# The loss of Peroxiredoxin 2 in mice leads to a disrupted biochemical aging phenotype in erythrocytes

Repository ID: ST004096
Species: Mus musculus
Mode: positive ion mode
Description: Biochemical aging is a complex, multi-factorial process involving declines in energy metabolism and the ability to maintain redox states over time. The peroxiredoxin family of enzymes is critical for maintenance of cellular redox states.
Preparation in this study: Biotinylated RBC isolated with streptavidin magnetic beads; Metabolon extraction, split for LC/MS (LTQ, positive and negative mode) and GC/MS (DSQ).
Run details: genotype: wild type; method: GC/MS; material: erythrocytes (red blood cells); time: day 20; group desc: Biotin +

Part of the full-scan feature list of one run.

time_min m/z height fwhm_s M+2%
8.84 281.2 1.5e5 1 -
8.84 77.0 1.1e5 10 -
8.84 221.2 6.6e4 3 -
8.85 96.0 8.2e4 2 -
8.85 86.4 6.3e4 1 -
8.86 149.1 7.8e4 1 -
8.86 282.1 6.6e4 3 -
8.86 257.2 7.5e4 1 -
8.88 188.1 1.3e5 1 -
8.88 190.7 7.2e4 3 -
8.90 76.0 6.3e4 3 -
8.91 86.0 1.4e5 1 -
8.91 72.5 1.3e5 3 -
8.91 69.1 1.0e5 2 -
8.91 221.2 9.3e4 2 -
8.92 354.9 9.1e4 1 -
8.94 76.3 6.4e4 3 -
8.95 281.2 1.0e5 2 -
8.96 282.3 6.2e4 1 -
8.97 145.4 6.2e4 1 -
8.98 146.4 1.0e5 3 -
8.98 59.2 7.7e4 1 -
8.98 191.1 6.2e4 3 -
8.99 206.4 8.5e4 1 -
9.00 66.1 6.2e4 1 -
9.03 72.6 1.5e5 1 -
9.05 206.6 1.5e5 2 -
9.05 133.2 7.2e4 1 -
9.08 131.1 6.3e4 1 -
9.09 74.2 9.3e4 2 -
9.09 206.2 8.5e4 2 -
9.09 146.2 7.4e4 2 -
9.09 299.1 1.5e5 2 -
9.09 145.2 6.4e4 1 -
9.12 148.1 8.1e4 3 -
9.12 149.1 7.2e4 1 -
9.12 189.1 6.3e4 1 -
9.13 209.0 7.7e4 2 -
9.15 86.2 1.0e5 2 -
9.16 69.0 6.5e4 3 -
9.17 133.1 8.5e4 1 -
9.17 191.1 8.3e4 6 -
9.17 205.8 6.6e4 5 -
9.17 146.0 6.6e4 1 -
9.18 96.0 9.3e4 1 -
9.22 341.2 2.9e5 1 19
9.22 74.2 7.3e4 2 -
9.23 209.0 9.3e4 2 -
9.26 59.1 6.6e4 1 -
9.26 132.9 7.7e4 1 -
9.28 281.2 1.1e5 3 -
9.29 208.1 1.4e5 3 -
9.29 96.2 7.1e4 1 -
9.30 77.1 1.4e5 2 -
9.30 105.1 2.8e5 1 -
9.30 57.1 2.3e5 1 -
9.30 104.1 2.3e5 2 -
9.30 78.0 1.5e5 1 -
9.30 132.7 1.3e5 2 -
9.30 79.1 1.3e5 1 -
9.30 119.1 1.2e5 1 -
9.30 89.4 1.2e5 1 -
9.30 148.1 9.5e4 5 -
9.30 86.2 7.2e4 2 -
9.30 103.1 6.6e4 1 -
9.30 90.3 2.1e5 1 -
9.30 133.2 2.0e5 2 -
9.30 55.2 1.2e5 1 -
9.30 69.1 1.1e5 1 -
9.30 117.1 1.1e5 1 -
9.30 88.9 9.0e4 2 -
9.30 56.2 7.7e4 2 -
9.30 134.2 6.1e4 2 -
9.31 71.1 1.6e5 2 -
9.31 85.2 6.0e4 2 -
9.33 280.7 6.3e4 3 -
9.35 72.0 1.4e5 3 -
9.35 206.2 7.6e4 4 -
9.35 145.6 6.6e4 2 -
9.35 165.2 2.1e5 1 -
9.35 128.2 1.3e5 1 -
9.35 133.1 1.3e5 1 -
9.35 129.1 1.2e5 2 -
9.35 69.1 1.2e5 1 -
9.35 219.8 1.2e5 2 -
9.35 55.2 1.1e5 1 -
9.35 274.8 9.8e4 1 -
9.35 191.1 9.0e4 3 -
9.35 163.2 7.8e4 2 -
9.35 114.9 7.3e4 1 -
9.35 56.1 7.1e4 2 -
9.35 149.2 7.1e4 2 -
9.35 179.3 6.5e4 1 -
9.35 282.1 6.1e4 3 -
9.36 261.2 2.8e5 1 7
9.36 275.8 1.8e5 2 -
9.36 145.1 1.7e5 2 -
9.36 105.1 1.3e5 1 -
9.36 203.1 1.3e5 2 -
9.36 91.1 1.3e5 1 -
9.36 161.2 1.2e5 1 -
9.36 290.6 1.2e5 2 -
9.36 131.2 1.2e5 1 -
9.36 205.1 1.1e5 2 -
9.36 164.8 9.7e4 2 -
9.36 119.3 8.7e4 1 -
9.36 115.2 8.6e4 2 -
9.36 71.3 8.6e4 2 -
9.36 177.1 7.7e4 1 -
9.36 141.1 7.4e4 1 -
9.36 118.7 6.9e4 2 -
9.36 143.0 6.4e4 1 -
9.36 189.2 1.8e5 1 -
9.36 209.2 1.0e5 3 -
9.36 90.7 8.6e4 2 -
9.36 142.1 6.2e4 1 -
9.36 146.2 6.1e4 2 -
9.37 132.4 6.6e4 2 -
9.38 281.2 1.1e5 2 -
9.42 155.0 6.3e4 1 -
9.42 206.2 8.2e4 3 -
9.42 84.1 1.4e5 1 -
9.42 156.2 1.1e5 2 -
9.43 86.2 1.1e5 2 -
9.44 133.2 6.2e4 2 -
9.47 260.3 2.4e5 1 -
9.47 217.3 1.4e5 1 -
9.47 128.2 9.4e4 1 -
9.47 74.1 8.8e4 1 -
9.47 261.2 8.6e4 1 -
9.47 129.0 6.9e4 2 -
9.47 55.0 6.5e4 2 -
9.47 259.8 1.1e5 1 -
9.47 148.0 9.7e4 3 -
9.48 149.1 7.5e4 3 -
9.50 129.0 1.4e5 1 -
9.50 86.1 9.4e4 2 -
9.50 96.2 7.5e4 3 -
9.51 299.1 1.1e5 2 -
9.51 209.1 9.5e4 6 -
9.53 146.5 1.4e5 1 -
9.56 191.0 9.4e4 2 -
9.56 304.2 7.7e4 2 -
9.56 315.8 7.9e4 1 -
9.57 211.2 2.8e5 1 -
9.57 149.1 2.5e5 1 -
9.57 218.2 2.1e5 1 17
9.57 226.4 2.1e5 1 -
9.57 131.1 1.5e5 1 -
9.57 318.1 1.5e5 1 -
9.57 113.1 1.4e5 1 -
9.57 100.0 1.4e5 1 -
9.57 200.2 1.4e5 1 -
9.57 329.1 1.3e5 1 -
9.57 301.2 1.3e5 1 -
9.57 132.1 1.2e5 1 -
9.57 344.3 1.2e5 1 -
9.57 212.2 1.0e5 1 -
9.57 187.3 9.9e4 1 -
9.57 206.1 9.9e4 1 -
9.57 230.2 9.7e4 1 -
9.57 201.2 9.5e4 1 -
9.57 345.2 9.4e4 2 -
9.57 130.1 8.9e4 2 -
9.57 214.3 8.3e4 1 -
9.57 145.2 7.4e4 1 -
9.57 190.1 7.1e4 1 -
9.57 221.2 7.1e4 1 -
9.57 58.2 6.4e4 2 -
9.57 70.2 6.0e4 1 -
9.57 188.1 2.8e5 1 -
9.57 155.1 2.7e5 1 -
9.57 72.0 2.5e5 1 -
9.57 139.1 2.2e5 1 12
9.57 133.1 1.8e5 1 -
9.57 59.1 1.7e5 1 -
9.57 129.1 1.7e5 1 -
9.57 71.5 1.6e5 2 -
9.57 202.3 1.3e5 2 -
9.57 189.2 1.0e5 1 -
9.57 215.3 9.7e4 1 -
9.57 114.1 9.6e4 1 -
9.57 225.5 9.0e4 1 -
9.57 112.1 7.6e4 1 -
9.57 291.2 6.0e4 1 -
9.59 146.5 1.0e5 2 -
9.60 191.3 9.0e4 2 -
9.60 68.9 6.2e4 2 -
9.61 206.4 9.1e4 3 -
9.65 76.9 7.6e4 3 -
9.65 72.6 7.5e4 2 -
9.66 206.6 1.8e5 2 -
9.69 96.3 7.1e4 1 -
9.70 208.9 6.9e4 1 -
9.72 159.2 1.4e5 2 -
9.72 242.4 7.0e4 1 -
9.72 286.3 2.6e5 1 15
9.72 171.2 2.6e5 1 28
9.72 111.2 2.5e5 2 -
9.72 267.4 1.5e5 2 -
9.72 257.2 1.3e5 2 10
9.72 96.0 1.3e5 2 -
9.72 53.0 1.3e5 2 -
9.72 114.3 1.3e5 2 -
9.72 157.2 1.2e5 2 -
9.72 149.1 1.2e5 3 22
9.72 199.3 1.2e5 1 -
9.72 229.2 1.2e5 1 -
9.72 126.2 1.1e5 2 -
9.72 113.1 1.1e5 2 -
9.72 125.2 9.5e4 2 -
9.72 160.0 8.5e4 2 -
9.72 215.4 8.0e4 1 -
9.72 139.4 6.7e4 1 -
9.72 121.1 6.5e4 1 -
9.72 264.8 6.4e4 2 -
9.73 127.3 2.9e5 1 -
9.73 105.1 2.9e5 1 14
9.73 68.2 2.7e5 2 -
9.73 54.1 2.6e5 1 -
9.73 144.0 2.6e5 2 -
9.73 99.1 2.6e5 1 -
9.73 89.1 2.3e5 1 -
9.73 267.9 2.0e5 2 -
9.73 101.1 2.0e5 1 -
9.73 85.2 2.0e5 2 -
9.73 109.2 1.9e5 1 -
9.73 53.2 1.7e5 1 -
9.73 60.1 1.6e5 1 -
9.73 228.3 1.6e5 1 -
9.73 112.0 1.4e5 1 -
9.73 79.2 1.3e5 2 -
9.73 241.2 1.3e5 1 -
9.73 86.2 1.2e5 2 -
9.73 87.1 1.2e5 1 -
9.73 88.2 1.1e5 1 -
9.73 244.3 1.1e5 2 -
9.73 214.7 1.0e5 1 -
9.73 186.3 9.1e4 1 -
9.73 142.2 8.6e4 1 -
9.73 285.3 8.6e4 1 -
9.73 94.2 8.5e4 2 -
9.73 82.1 8.3e4 1 -
9.73 158.2 7.8e4 1 -
9.73 91.1 7.8e4 2 -
9.73 174.2 7.7e4 1 -
9.73 123.2 7.6e4 1 -
9.73 90.2 7.4e4 2 -
9.73 141.4 6.0e4 2 -
9.73 80.8 2.1e5 2 -
9.73 157.1 1.2e5 2 -
9.73 93.2 1.1e5 1 -
9.73 200.5 1.1e5 2 -
9.73 170.7 1.1e5 1 -
9.73 153.2 6.4e4 1 -
9.75 211.0 1.1e5 1 -
9.75 298.3 1.0e5 1 -
9.75 315.2 9.7e4 2 -
9.75 103.0 9.1e4 1 -
9.75 191.1 7.3e4 2 -
9.76 281.2 1.1e5 4 -
9.77 193.1 6.8e4 2 -
9.79 71.5 6.5e4 2 -
9.81 72.2 1.1e5 2 -
9.81 221.1 8.9e4 2 -
9.81 129.1 7.9e4 1 -
9.81 316.2 6.9e4 1 -
9.82 97.1 6.2e4 2 -
9.83 270.1 8.0e4 2 -
9.83 255.1 1.0e5 2 -
9.83 195.1 9.5e4 2 -
9.83 91.0 6.5e4 3 -
9.84 331.1 2.9e5 2 16
9.84 254.1 2.7e5 1 -
9.84 252.3 1.7e5 1 -
9.84 149.2 1.5e5 2 -
9.84 269.1 1.5e5 2 -
9.84 133.1 1.4e5 3 -
9.84 209.1 1.0e5 6 -
9.84 346.1 9.6e4 1 -
9.84 206.2 9.3e4 3 -
9.84 314.6 8.1e4 2 -
9.84 135.1 6.7e4 1 -
9.84 119.1 7.8e4 2 -
9.84 347.2 7.3e4 2 -
9.84 256.2 6.8e4 2 -
9.84 251.4 6.0e4 2 -
9.85 74.1 2.2e5 1 -
9.85 128.1 1.8e5 1 -
9.85 77.0 1.4e5 3 -
9.85 56.1 1.2e5 2 -
9.85 130.7 8.7e4 3 -
9.85 59.1 8.7e4 1 -
9.85 126.2 8.0e4 1 -
9.85 116.0 7.7e4 1 -
9.85 316.2 7.0e4 3 -
9.85 227.1 6.5e4 2 -
9.85 114.2 6.3e4 2 -
9.85 245.3 2.7e5 1 14
9.85 154.3 1.9e5 1 -
9.85 203.3 1.3e5 2 -
9.85 131.1 1.2e5 2 -
9.85 148.1 1.2e5 1 -
9.85 301.0 8.5e4 1 -
9.85 139.1 8.3e4 1 -
9.85 145.2 6.8e4 2 -
9.86 146.3 9.2e4 3 -
9.86 142.4 6.0e4 1 -
9.86 299.1 1.9e5 3 -
9.86 211.1 9.5e4 2 -
9.86 95.9 7.1e4 5 -
9.86 281.2 9.8e4 1 -
9.86 193.1 6.7e4 3 -
9.86 300.1 6.7e4 2 -
9.86 314.2 6.1e4 1 -
9.87 315.1 2.6e5 2 -
9.88 96.2 7.5e4 3 -
9.88 387.2 6.4e4 1 -
9.88 191.3 6.5e4 2 -
9.89 208.1 1.5e5 10 -
9.91 74.7 6.4e4 2 -
9.92 221.2 6.3e4 2 -
9.94 281.2 9.6e4 3 -
9.95 206.5 6.9e4 2 -
9.95 205.9 6.7e4 2 -
9.95 96.2 6.8e4 2 -
9.97 281.2 1.3e5 1 -
9.98 312.2 7.1e4 1 -
9.98 148.1 8.3e4 1 -
9.98 299.1 6.3e4 1 -
9.99 209.2 1.3e5 3 -
10.01 281.2 8.0e4 3 -
10.03 101.0 2.6e5 2 -
10.03 459.2 1.1e5 1 -
10.03 356.1 1.0e5 1 -
10.03 208.8 9.1e4 2 -
10.03 297.7 8.2e4 2 -
10.03 57.3 7.3e4 1 -
10.03 189.2 6.3e4 3 -
10.03 312.3 6.1e4 1 -
10.03 210.1 2.2e5 1 -
10.03 298.3 2.0e5 1 -
10.03 213.1 1.7e5 1 -
10.03 115.1 1.6e5 2 -
10.03 212.2 1.5e5 2 -
10.03 388.3 1.5e5 1 -
10.03 86.1 1.5e5 1 -
10.03 145.1 1.4e5 2 -
10.03 70.1 1.4e5 1 -
10.03 116.1 1.3e5 2 -
10.03 160.2 1.3e5 1 -
10.03 208.1 1.3e5 3 -
10.03 119.1 1.2e5 1 -
10.03 144.2 1.1e5 2 -
10.03 341.0 1.0e5 1 -
10.03 129.1 9.8e4 1 -
10.03 135.2 9.5e4 1 -
10.03 55.1 9.2e4 2 -
10.03 238.1 8.6e4 1 -
10.03 160.9 8.6e4 2 -
10.03 195.2 8.5e4 1 -
10.03 158.2 7.3e4 1 -
10.03 193.1 7.0e4 2 -
10.03 124.0 6.9e4 1 -
10.03 223.2 6.5e4 2 -
10.03 389.2 6.4e4 2 -
10.03 60.1 6.2e4 1 -
10.04 117.0 2.9e5 1 -
10.04 99.2 2.8e5 2 -
10.04 215.5 2.6e5 2 -
10.04 58.1 2.5e5 1 -
10.04 203.2 2.4e5 1 -
10.04 91.1 2.3e5 2 -
10.04 77.1 2.3e5 2 -
10.04 214.8 2.2e5 2 -
10.04 127.0 2.0e5 1 -
10.04 89.1 1.9e5 2 -
10.04 191.2 1.8e5 2 -
10.04 102.1 1.7e5 2 -
10.04 126.1 1.5e5 1 -
10.04 143.3 1.5e5 1 -
10.04 328.1 1.4e5 1 -
10.04 90.1 1.2e5 1 -
10.04 209.1 1.2e5 2 -
10.04 61.2 1.1e5 1 -
10.04 163.3 1.1e5 2 -
10.04 69.1 1.1e5 3 -
10.04 57.0 1.1e5 2 -
10.04 176.2 1.0e5 1 -
10.04 196.1 1.0e5 1 -
10.04 118.1 9.2e4 1 -
10.04 190.2 9.2e4 2 -
10.04 63.2 8.4e4 1 -
10.04 192.2 7.5e4 2 -
10.04 330.2 7.2e4 1 -
10.04 174.2 7.2e4 1 -
10.04 194.2 6.9e4 1 -
10.04 204.3 6.9e4 1 -
10.04 128.1 6.8e4 2 -
10.04 93.1 6.4e4 2 -
